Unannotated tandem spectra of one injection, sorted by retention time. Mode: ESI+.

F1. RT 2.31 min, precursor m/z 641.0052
mz,intensity
288.0403,6
413.2634,6
417.9689,7
506.8614,6
541.9958,6
545.7629,6
581.9932,9
602.0233,100
603.0224,16
622.0168,9

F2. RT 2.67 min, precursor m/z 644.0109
mz,intensity
185.0457,5
303.9881,5
343.9929,5
356.1078,6
402.8519,5
517.9941,7
602.0237,21
603.0414,6
637.9742,7
644.0130,100

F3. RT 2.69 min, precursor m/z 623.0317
mz,intensity
331.9536,13
393.9709,22
413.9774,17
415.9724,15
455.9862,20
475.9934,26
477.9895,37
540.0062,100
558.0175,33
623.0318,95

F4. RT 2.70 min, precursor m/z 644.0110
mz,intensity
182.9079,7
258.8757,7
331.0011,6
349.9742,7
420.1895,8
540.0074,6
562.0008,12
602.0246,58
637.9670,11
644.0092,100

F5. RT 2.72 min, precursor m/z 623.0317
mz,intensity
393.9704,20
413.9764,15
415.9721,14
455.9866,20
475.9928,23
477.9896,38
540.0064,100
541.0090,13
558.0170,36
623.0326,93

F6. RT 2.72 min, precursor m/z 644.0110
mz,intensity
231.0711,7
270.9688,6
385.9126,6
438.0362,7
562.0099,7
577.1776,6
582.0060,9
602.0244,37
637.9990,12
644.0103,100

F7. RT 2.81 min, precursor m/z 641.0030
mz,intensity
185.0980,9
477.7715,11
477.9970,10
518.0024,13
549.2838,10
562.0145,11
602.0219,100
603.0259,10
622.0042,10
641.0007,68

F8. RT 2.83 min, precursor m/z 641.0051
mz,intensity
309.1252,15
314.1860,10
319.9886,11
422.1357,11
472.2305,20
518.0135,10
540.0174,10
600.7897,9
602.0245,100
603.0105,11

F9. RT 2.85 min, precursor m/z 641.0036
mz,intensity
181.0226,11
226.1192,18
329.0846,10
331.2318,9
540.0139,14
563.0045,10
582.0177,12
602.0212,100
603.0333,18
641.0009,36

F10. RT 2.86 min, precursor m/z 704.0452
mz,intensity
107.0509,6
187.0645,8
262.1388,6
311.9984,7
322.0296,7
387.9619,6
602.0167,11
622.0218,7
642.7394,6
644.0131,100

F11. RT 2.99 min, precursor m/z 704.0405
mz,intensity
223.0874,6
355.0674,10
373.0858,9
415.1964,7
484.5628,7
582.0444,6
602.0230,8
622.0248,13
644.0081,100
645.0176,16

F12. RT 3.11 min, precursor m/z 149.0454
mz,intensity
119.0682,35
133.0172,100

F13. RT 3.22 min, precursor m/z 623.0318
mz,intensity
393.9701,22
413.9774,15
415.9733,13
455.9881,19
475.9945,24
477.9887,41
540.0060,100
541.0079,13
558.0182,31
623.0327,83

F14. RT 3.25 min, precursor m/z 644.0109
mz,intensity
157.0737,8
215.0148,8
296.1175,8
518.0401,7
582.0269,6
602.0243,38
603.0286,15
639.9808,11
640.9911,6
644.0114,100

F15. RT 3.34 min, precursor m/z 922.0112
mz,intensity
209.0782,5
258.8737,6
299.9619,5
400.1109,5
622.0319,13
644.0187,5
685.9486,5
715.9506,5
751.3439,5
922.0147,100

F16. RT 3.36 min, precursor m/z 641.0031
mz,intensity
252.0894,12
300.9066,8
373.9718,8
418.9113,8
441.8097,9
517.1948,9
602.0235,100
603.0328,15
637.9478,8
641.0035,17

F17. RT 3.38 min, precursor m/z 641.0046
mz,intensity
120.9785,9
169.0967,9
393.9856,10
533.8076,9
540.0082,16
582.0126,15
583.0066,8
595.0080,8
602.0239,100
641.0023,9

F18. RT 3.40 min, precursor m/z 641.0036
mz,intensity
263.0807,11
265.0490,11
322.9443,10
340.0444,10
415.0368,10
455.9786,12
478.9105,10
540.0035,10
582.0161,13
602.0233,100

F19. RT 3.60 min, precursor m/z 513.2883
mz,intensity
120.0818,25
171.1478,19
217.1313,12
245.1153,100
246.1137,10
342.1824,16
344.1910,11
358.2155,11
455.2670,31
472.2897,14

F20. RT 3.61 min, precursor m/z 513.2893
mz,intensity
120.0781,17
167.1184,9
171.1468,20
172.1582,8
199.1421,13
227.1006,8
245.1149,100
246.1199,26
342.1852,15
455.2615,32

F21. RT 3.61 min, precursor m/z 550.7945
mz,intensity
136.0774,21
183.1442,13
213.0858,18
217.1345,14
230.1121,100
231.1170,18
235.1428,29
252.1343,20
337.2212,26
365.2227,13

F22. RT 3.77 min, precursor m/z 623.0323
mz,intensity
393.9702,24
413.9762,15
415.9726,14
455.9868,21
475.9944,24
477.9896,40
540.0063,100
541.0094,14
558.0167,35
623.0322,92

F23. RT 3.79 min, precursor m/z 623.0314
mz,intensity
393.9708,24
413.9764,14
415.9727,15
455.9867,17
475.9925,20
477.9881,35
540.0052,100
541.0086,13
558.0151,32
623.0305,95

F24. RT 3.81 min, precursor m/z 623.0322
mz,intensity
331.9543,12
393.9706,22
413.9775,14
415.9736,13
455.9874,21
475.9926,22
477.9901,39
540.0057,100
558.0162,33
623.0315,92

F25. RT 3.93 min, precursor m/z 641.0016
mz,intensity
140.0668,9
186.0627,11
263.1355,12
336.9246,9
338.9175,10
345.0710,11
388.6604,13
547.0142,9
582.0239,20
602.0237,100

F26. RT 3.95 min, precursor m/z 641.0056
mz,intensity
98.9814,10
116.9247,11
132.9917,9
151.1104,9
280.9860,9
322.1068,9
520.5505,10
602.0251,100
603.0301,19
637.9814,9

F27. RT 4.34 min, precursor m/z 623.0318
mz,intensity
331.9539,12
393.9710,24
413.9776,13
415.9727,14
455.9885,20
475.9945,22
477.9894,37
540.0070,100
558.0182,31
623.0316,97

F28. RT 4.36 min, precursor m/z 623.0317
mz,intensity
331.9526,13
393.9702,20
413.9774,14
415.9718,14
455.9868,19
475.9935,21
477.9904,39
540.0057,100
558.0160,34
623.0319,90

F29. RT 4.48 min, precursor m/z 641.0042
mz,intensity
176.9184,16
228.0406,15
263.0945,18
297.2505,17
469.0535,16
498.8377,15
582.0613,19
602.0274,100
603.0190,16
641.0105,16

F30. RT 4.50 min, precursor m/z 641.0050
mz,intensity
134.9310,27
151.9799,23
162.0075,22
201.1340,23
300.9673,22
345.2186,30
419.1613,21
582.0134,25
602.0192,100
603.0240,32

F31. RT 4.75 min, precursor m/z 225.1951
mz,intensity
112.0733,37
149.9755,35
158.0652,33
163.9466,41
191.0077,35
203.0612,66
207.0291,42
208.0580,59
209.0121,39
225.1977,100

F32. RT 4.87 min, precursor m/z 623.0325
mz,intensity
331.9543,12
393.9704,22
413.9765,14
415.9725,12
455.9881,18
475.9928,21
477.9887,40
540.0063,100
558.0168,33
623.0313,88

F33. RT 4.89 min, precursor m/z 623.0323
mz,intensity
393.9703,21
413.9767,12
415.9722,14
455.9868,21
475.9928,22
477.9898,38
540.0062,98
541.0085,11
558.0157,30
623.0317,100

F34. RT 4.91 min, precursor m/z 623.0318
mz,intensity
331.9525,12
393.9704,24
413.9770,15
415.9729,14
455.9869,21
475.9926,23
477.9894,42
540.0056,100
558.0159,37
623.0312,94

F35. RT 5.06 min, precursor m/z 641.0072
mz,intensity
148.0338,28
156.9844,25
160.9132,29
161.0206,27
248.1196,33
266.1473,30
376.9109,25
408.2049,32
602.0150,100
603.0107,29

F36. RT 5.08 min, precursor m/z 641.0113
mz,intensity
211.0977,18
214.9095,21
310.9836,19
390.0747,23
478.9952,21
507.2134,20
529.2773,21
529.7923,23
602.0241,100
603.0266,25

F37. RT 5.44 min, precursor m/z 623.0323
mz,intensity
331.9540,13
393.9709,21
413.9760,14
415.9734,15
455.9862,23
475.9940,22
477.9890,41
540.0055,100
558.0159,36
623.0307,93

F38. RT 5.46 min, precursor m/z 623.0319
mz,intensity
331.9541,14
393.9700,23
413.9778,15
415.9748,13
455.9870,21
475.9950,24
477.9911,42
540.0074,100
558.0173,36
623.0330,89

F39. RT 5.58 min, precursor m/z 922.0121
mz,intensity
167.0508,10
209.1144,6
355.9428,6
357.0615,6
388.9877,8
519.0032,6
678.0148,6
712.9204,6
760.9698,6
922.0086,100

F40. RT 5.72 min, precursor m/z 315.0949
mz,intensity
112.0860,9
153.1288,6
202.1126,8
207.0348,9
223.0624,8
225.0438,100
226.0484,12
227.0255,13
299.0616,13
300.0498,6

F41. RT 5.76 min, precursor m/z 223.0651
mz,intensity
95.0539,66
135.0473,95
137.0490,53
137.9772,95
151.1371,53
169.0337,63
171.0182,81
182.0858,66
207.0274,100
221.0949,51

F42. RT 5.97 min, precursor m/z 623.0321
mz,intensity
331.9531,15
393.9705,26
413.9760,17
415.9729,15
455.9870,21
475.9937,23
477.9889,42
540.0067,100
558.0165,32
623.0319,94

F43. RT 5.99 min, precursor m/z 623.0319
mz,intensity
331.9537,14
393.9706,26
413.9764,15
415.9731,16
455.9887,23
475.9932,26
477.9893,45
540.0063,100
558.0157,34
623.0316,91

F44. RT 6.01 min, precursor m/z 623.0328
mz,intensity
331.9533,14
393.9694,23
413.9771,16
455.9887,19
475.9934,20
477.9896,40
540.0067,100
541.0091,13
558.0172,33
623.0327,84

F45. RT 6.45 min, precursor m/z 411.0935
mz,intensity
223.0604,3
225.0432,5
225.0614,7
226.0415,5
227.0395,11
228.0428,7
299.0656,3
300.0616,5
301.0584,7
411.0927,100

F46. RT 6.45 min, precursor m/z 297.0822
mz,intensity
225.0438,26
226.0447,8
265.0202,14
266.9996,48
268.0005,19
268.9967,8
281.0521,25
283.0299,100
284.0321,26
285.0270,15

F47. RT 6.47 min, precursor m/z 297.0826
mz,intensity
225.0424,28
226.0419,8
265.0220,16
267.0000,48
267.9988,14
281.0505,18
282.0534,8
283.0302,100
284.0304,27
285.0246,14

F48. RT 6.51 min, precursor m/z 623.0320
mz,intensity
393.9700,25
413.9786,14
415.9720,17
455.9881,21
475.9931,25
477.9888,45
540.0064,100
541.0076,13
558.0176,34
623.0325,100

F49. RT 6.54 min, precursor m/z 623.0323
mz,intensity
331.9545,14
393.9702,24
413.9760,15
415.9724,15
455.9885,18
475.9928,26
477.9890,41
540.0067,100
558.0175,34
623.0330,93

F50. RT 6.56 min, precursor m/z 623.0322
mz,intensity
331.9547,12
393.9716,22
413.9772,14
415.9716,15
455.9886,21
475.9945,22
477.9888,37
540.0063,100
558.0163,33
623.0316,85

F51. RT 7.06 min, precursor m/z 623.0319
mz,intensity
331.9543,14
393.9716,24
413.9774,18
455.9871,24
475.9944,24
477.9886,42
540.0059,100
541.0114,13
558.0165,38
623.0315,96

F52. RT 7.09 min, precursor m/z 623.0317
mz,intensity
331.9533,13
393.9700,22
413.9769,16
415.9730,16
455.9867,19
475.9938,25
477.9895,40
540.0057,100
558.0162,31
623.0321,93

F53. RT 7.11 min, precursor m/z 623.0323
mz,intensity
331.9540,12
393.9709,23
413.9753,18
415.9726,14
455.9879,24
475.9952,23
477.9891,38
540.0056,95
558.0167,35
623.0320,100

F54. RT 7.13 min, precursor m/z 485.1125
mz,intensity
223.0631,7
224.0641,4
225.0482,10
226.0443,9
227.0404,13
299.0620,7
300.0633,6
301.0607,15
302.0600,4
485.1128,100

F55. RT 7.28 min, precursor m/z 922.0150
mz,intensity
167.0577,11
285.0068,16
289.1807,7
299.0624,14
338.1587,6
355.0627,9
359.0293,16
429.0954,6
783.5850,9
922.0099,100

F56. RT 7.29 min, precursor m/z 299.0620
mz,intensity
225.0439,30
265.0220,19
266.9996,57
267.9967,15
269.0008,15
281.0515,26
283.0310,100
284.0301,32
285.0259,21
299.0632,98

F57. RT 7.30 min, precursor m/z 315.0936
mz,intensity
225.0428,77
226.0441,21
265.0214,18
266.9997,70
267.9999,22
283.0302,100
284.0312,30
285.0278,18
299.0619,62
300.0628,20

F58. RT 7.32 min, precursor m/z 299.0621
mz,intensity
225.0436,35
227.0241,12
248.9870,16
265.0205,20
266.9977,63
267.9995,24
283.0317,82
284.0323,34
285.0262,13
299.0614,100

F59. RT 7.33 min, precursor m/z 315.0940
mz,intensity
225.0431,87
226.0393,22
265.0203,26
266.9985,88
267.9988,26
269.0017,32
283.0291,72
284.0312,40
299.0625,100
300.0640,20

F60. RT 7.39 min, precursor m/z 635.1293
mz,intensity
123.0800,9
224.0592,11
225.0447,8
227.0377,8
300.0596,11
303.0616,8
339.1257,8
357.0605,13
633.4559,23
635.1296,100

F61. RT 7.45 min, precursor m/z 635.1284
mz,intensity
223.0638,7
224.0651,4
227.0399,5
300.0605,4
355.0717,5
356.0706,6
357.0670,6
375.0806,3
618.1031,3
635.1280,100

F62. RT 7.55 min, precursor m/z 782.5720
mz,intensity
111.1057,5
135.1123,5
146.9829,33
184.0723,100
577.5307,14
599.5098,14
600.4967,8
723.4943,7
724.5052,9
782.5726,6

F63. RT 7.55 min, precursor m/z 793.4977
mz,intensity
134.0193,8
184.0725,16
194.9974,9
198.9749,100
273.1870,7
340.2897,9
437.1984,10
515.2768,12
675.4148,8
793.4948,63

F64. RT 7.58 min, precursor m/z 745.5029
mz,intensity
109.1033,6
125.0982,4
149.1324,6
176.9899,9
184.0725,10
195.0024,100
239.2358,17
359.0454,5
551.4948,5
577.5177,34

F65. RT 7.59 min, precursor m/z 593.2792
mz,intensity
271.2147,11
447.2115,6
460.2260,8
461.2314,11
505.2350,11
533.2579,43
534.2492,22
535.2581,7
591.2960,7
593.2761,100

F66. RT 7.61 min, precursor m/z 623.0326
mz,intensity
331.9549,12
393.9721,25
413.9787,15
415.9735,14
455.9879,21
475.9946,20
477.9900,39
540.0062,100
558.0193,33
623.0330,80

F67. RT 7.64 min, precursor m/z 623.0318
mz,intensity
393.9707,25
413.9771,17
415.9727,17
455.9872,22
475.9928,19
477.9901,44
540.0062,100
541.0103,14
558.0150,30
623.0319,89

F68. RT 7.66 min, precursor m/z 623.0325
mz,intensity
331.9554,14
393.9713,25
413.9767,14
415.9743,14
455.9878,20
475.9951,23
477.9897,42
540.0059,100
558.0167,32
623.0314,96

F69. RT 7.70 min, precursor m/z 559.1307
mz,intensity
223.0638,8
224.0650,5
225.0468,8
227.0401,8
287.0072,8
299.0623,7
300.0633,5
301.0615,10
357.0670,9
559.1304,100

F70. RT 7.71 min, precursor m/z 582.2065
mz,intensity
167.0555,46
223.0648,66
224.0678,21
225.0456,24
285.0118,26
299.0614,100
300.0605,43
301.0589,27
344.9733,22
355.0713,63

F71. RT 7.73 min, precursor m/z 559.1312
mz,intensity
223.0645,8
225.0460,9
226.0432,5
227.0410,6
287.0075,7
299.0618,7
301.0593,11
357.0691,10
358.0685,5
559.1314,100

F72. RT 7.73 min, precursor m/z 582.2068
mz,intensity
167.0541,39
223.0648,87
225.0422,35
285.0097,38
299.0612,100
300.0646,44
301.0615,35
355.0691,79
356.0731,29
357.0669,31

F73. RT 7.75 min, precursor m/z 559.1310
mz,intensity
223.0677,8
224.0636,9
225.0463,15
226.0580,8
227.0394,13
285.0100,8
287.0113,8
301.0605,17
357.0674,8
559.1306,100

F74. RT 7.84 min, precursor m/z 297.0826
mz,intensity
225.0433,34
226.0436,6
265.0208,21
266.9994,55
267.9991,15
281.0524,22
282.0535,7
283.0311,100
284.0302,26
285.0266,13

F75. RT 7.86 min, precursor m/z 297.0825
mz,intensity
225.0434,34
227.0205,10
265.0195,22
266.0218,9
266.9991,69
267.9994,19
281.0506,27
283.0294,100
284.0317,27
285.0284,16

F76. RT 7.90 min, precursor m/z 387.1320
mz,intensity
147.0658,8
149.0450,21
167.0556,100
168.0571,10
225.0431,9
281.0522,13
283.0298,21
299.0617,91
300.0629,25
301.0608,9

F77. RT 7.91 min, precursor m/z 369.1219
mz,intensity
147.0652,7
149.0452,26
167.0553,100
168.0554,13
225.0420,15
266.9999,14
281.0512,10
283.0305,32
299.0611,60
300.0625,9

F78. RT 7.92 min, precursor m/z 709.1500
mz,intensity
223.0609,12
254.0611,7
282.2801,16
283.2877,8
360.0516,7
361.0284,11
429.0925,9
430.0847,15
442.2505,8
709.1462,100

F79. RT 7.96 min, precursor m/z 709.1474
mz,intensity
223.0650,4
225.0580,7
300.0591,7
355.0685,6
356.0732,7
357.0642,10
358.0703,4
359.0336,4
360.0310,4
709.1478,100

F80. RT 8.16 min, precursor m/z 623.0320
mz,intensity
331.9520,14
393.9693,24
413.9773,17
415.9728,13
455.9869,19
475.9925,28
477.9896,39
540.0066,100
558.0166,33
623.0320,86

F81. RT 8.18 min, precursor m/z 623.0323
mz,intensity
331.9542,13
393.9696,23
413.9771,16
415.9746,14
455.9873,22
475.9935,23
477.9877,37
540.0062,100
558.0177,32
623.0322,83

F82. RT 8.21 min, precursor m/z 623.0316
mz,intensity
393.9690,18
413.9760,15
415.9741,14
455.9864,20
475.9928,24
477.9903,42
540.0062,100
541.0114,12
558.0150,34
623.0320,96

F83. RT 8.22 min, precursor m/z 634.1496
mz,intensity
223.0633,4
224.0653,4
225.0564,4
287.0072,4
301.0597,6
356.0706,6
357.0678,11
358.0692,7
359.0673,4
634.1508,100

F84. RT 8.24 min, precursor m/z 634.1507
mz,intensity
223.0652,5
224.0645,5
225.0564,6
287.0078,5
300.0612,6
301.0603,7
356.0705,7
357.0682,11
358.0693,10
634.1509,100

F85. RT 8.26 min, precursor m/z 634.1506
mz,intensity
149.0483,12
167.0579,18
225.0565,17
287.0080,14
299.0590,10
301.0594,19
357.0656,19
358.0672,14
361.0230,11
634.1517,100

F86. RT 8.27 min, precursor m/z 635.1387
mz,intensity
141.0561,3
213.1706,3
225.0429,3
300.0674,3
303.0528,2
356.0633,3
357.0645,3
358.0635,4
359.0659,3
633.1476,100

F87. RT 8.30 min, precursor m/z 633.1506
mz,intensity
223.0652,20
224.0601,16
225.0592,17
286.0085,13
299.0599,17
301.0616,34
357.0660,28
358.0681,14
361.0241,14
633.1496,100

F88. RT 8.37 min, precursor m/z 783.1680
mz,intensity
146.9816,10
184.0740,100
223.0659,13
224.0662,6
227.0404,5
299.0637,10
300.0622,10
355.0692,8
357.0671,10
783.1657,58

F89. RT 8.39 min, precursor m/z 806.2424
mz,intensity
167.0516,23
184.0743,48
223.0609,37
225.0408,15
299.0600,17
355.0697,100
356.0787,21
359.0283,24
371.0991,23
429.0919,25

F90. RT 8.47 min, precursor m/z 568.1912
mz,intensity
167.0555,17
223.0651,34
225.0429,29
237.0794,100
238.0810,16
285.0098,25
299.0628,82
300.0637,21
301.0580,16
355.0717,36

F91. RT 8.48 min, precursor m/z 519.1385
mz,intensity
167.0556,28
207.0334,7
223.0637,28
225.0428,69
226.0433,10
239.0959,10
281.0503,12
299.0616,100
300.0635,18
344.9766,18

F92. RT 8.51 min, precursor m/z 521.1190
mz,intensity
149.0450,12
167.0546,44
223.0647,28
225.0441,70
281.0515,15
283.0281,33
299.0608,100
300.0623,46
301.0626,13
346.9755,14

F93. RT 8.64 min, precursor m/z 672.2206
mz,intensity
167.0560,97
225.0412,35
239.0960,41
299.0634,36
301.0565,35
357.0677,31
359.0279,70
360.0312,60
361.0261,100
362.0266,43

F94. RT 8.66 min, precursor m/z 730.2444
mz,intensity
223.0644,51
225.0418,24
285.0102,32
299.0624,56
355.0706,100
356.0699,30
359.0264,75
360.0283,25
371.1022,26
429.0898,34

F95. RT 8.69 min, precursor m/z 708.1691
mz,intensity
299.0648,10
300.0616,8
301.0575,9
355.0704,8
357.0674,19
358.0689,12
361.0283,11
495.2622,8
551.3292,8
708.1694,100

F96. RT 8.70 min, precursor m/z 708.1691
mz,intensity
223.0649,13
299.0637,17
355.0675,13
356.0675,13
357.0656,19
361.0255,15
495.2664,19
551.3255,21
607.3906,12
708.1692,100

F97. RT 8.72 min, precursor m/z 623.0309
mz,intensity
331.9539,12
393.9698,19
413.9772,13
415.9727,13
455.9870,15
475.9938,22
477.9898,39
540.0064,100
558.0165,29
623.0313,88

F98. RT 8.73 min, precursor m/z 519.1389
mz,intensity
149.0457,21
167.0562,83
225.0436,13
239.0934,21
281.0500,16
283.0319,18
299.0627,100
300.0611,20
344.9764,36
359.0333,13

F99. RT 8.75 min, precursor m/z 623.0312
mz,intensity
393.9699,24
413.9757,15
415.9753,12
455.9873,20
475.9935,19
477.9897,34
540.0054,100
541.0077,11
558.0170,35
623.0319,88

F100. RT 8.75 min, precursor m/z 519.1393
mz,intensity
149.0460,28
167.0555,76
225.0430,17
299.0615,100
300.0611,21
301.0581,22
341.0153,18
344.9773,47
359.0294,46
360.0333,26

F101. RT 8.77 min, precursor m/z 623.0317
mz,intensity
393.9707,25
413.9777,13
415.9731,15
455.9860,25
475.9930,28
477.9898,48
540.0058,100
541.0092,14
558.0174,39
623.0328,89

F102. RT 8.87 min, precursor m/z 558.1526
mz,intensity
225.0483,12
227.0427,20
287.0117,16
301.0601,18
302.0624,13
303.0594,8
305.0220,10
357.0711,9
359.0697,9
558.1522,100

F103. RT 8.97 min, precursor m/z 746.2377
mz,intensity
167.0565,53
169.0514,15
195.0033,100
221.0870,17
239.0912,33
299.0589,22
400.9877,14
418.9955,20
475.0057,17
577.5165,31

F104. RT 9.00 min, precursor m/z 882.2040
mz,intensity
167.0571,100
168.0567,28
239.0931,26
299.0667,22
478.9585,22
594.9467,43
595.9382,31
596.9304,35
608.9855,21
683.0068,28

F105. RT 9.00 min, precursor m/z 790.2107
mz,intensity
167.0565,28
184.0732,100
225.0426,19
239.0942,17
299.0691,14
355.0690,16
415.0379,12
429.0890,11
577.5213,13
596.9332,14

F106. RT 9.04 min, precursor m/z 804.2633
mz,intensity
167.0556,34
223.0630,43
225.0433,25
299.0618,81
300.0612,29
355.0688,100
356.0695,45
359.0293,59
371.0994,31
429.0860,23

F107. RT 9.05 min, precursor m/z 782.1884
mz,intensity
223.0640,6
299.0624,8
300.0638,5
301.0597,7
355.0700,11
356.0709,11
357.0690,16
358.0685,7
361.0280,7
782.1881,100

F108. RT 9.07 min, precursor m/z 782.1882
mz,intensity
223.0621,13
299.0621,17
300.0616,11
301.0592,15
355.0695,20
356.0738,13
357.0681,27
358.0721,12
361.0273,16
782.1884,100

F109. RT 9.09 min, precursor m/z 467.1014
mz,intensity
149.1217,1
168.0660,1
226.0452,3
227.0444,2
296.2097,1
300.0627,2
359.0305,2
361.0276,3
465.4501,1
467.1027,100

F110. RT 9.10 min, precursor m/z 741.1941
mz,intensity
167.0557,62
225.0433,28
239.0957,44
281.0512,19
299.0623,100
300.0605,33
301.0601,20
355.0688,32
359.0282,60
415.0349,24

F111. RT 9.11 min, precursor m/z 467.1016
mz,intensity
167.0595,2
168.0579,2
225.0474,3
226.0476,3
228.0456,2
343.0122,2
344.0048,2
361.0234,9
362.0218,2
467.1024,100

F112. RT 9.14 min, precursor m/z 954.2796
mz,intensity
223.0641,34
224.0649,20
299.0611,56
300.0687,14
355.0699,100
356.0709,51
359.0278,26
371.1025,33
372.1001,18
429.0899,62

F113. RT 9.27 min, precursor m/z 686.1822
mz,intensity
223.0637,74
224.0641,15
225.0432,49
285.0096,23
299.0616,100
300.0624,25
355.0697,82
356.0702,25
359.0288,19
429.0885,16

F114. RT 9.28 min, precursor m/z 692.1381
mz,intensity
223.0635,8
225.0576,6
299.0630,8
300.0625,7
301.0600,9
355.0710,5
356.0699,6
357.0686,8
358.0671,5
692.1376,100

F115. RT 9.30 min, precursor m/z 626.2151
mz,intensity
223.0641,61
225.0430,51
285.0102,52
299.0616,100
300.0638,23
355.0703,84
356.0711,28
357.0662,18
359.0280,40
623.0327,17

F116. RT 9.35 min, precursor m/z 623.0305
mz,intensity
393.9690,28
413.9798,19
415.9722,18
455.9856,19
475.9947,20
477.9905,45
540.0067,100
541.0090,12
558.0176,30
623.0317,99

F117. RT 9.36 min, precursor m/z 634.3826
mz,intensity
234.9402,17
235.9402,3
236.9379,1
252.9501,100
253.9497,15
254.9484,12
276.9859,11
277.9865,2
294.9965,2
319.0336,1

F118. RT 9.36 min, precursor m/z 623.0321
mz,intensity
331.9544,14
393.9702,23
413.9749,16
415.9706,16
455.9912,21
475.9922,23
477.9898,44
540.0062,100
558.0174,35
623.0314,79

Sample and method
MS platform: maXis
Method: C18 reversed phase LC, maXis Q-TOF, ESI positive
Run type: blank
Data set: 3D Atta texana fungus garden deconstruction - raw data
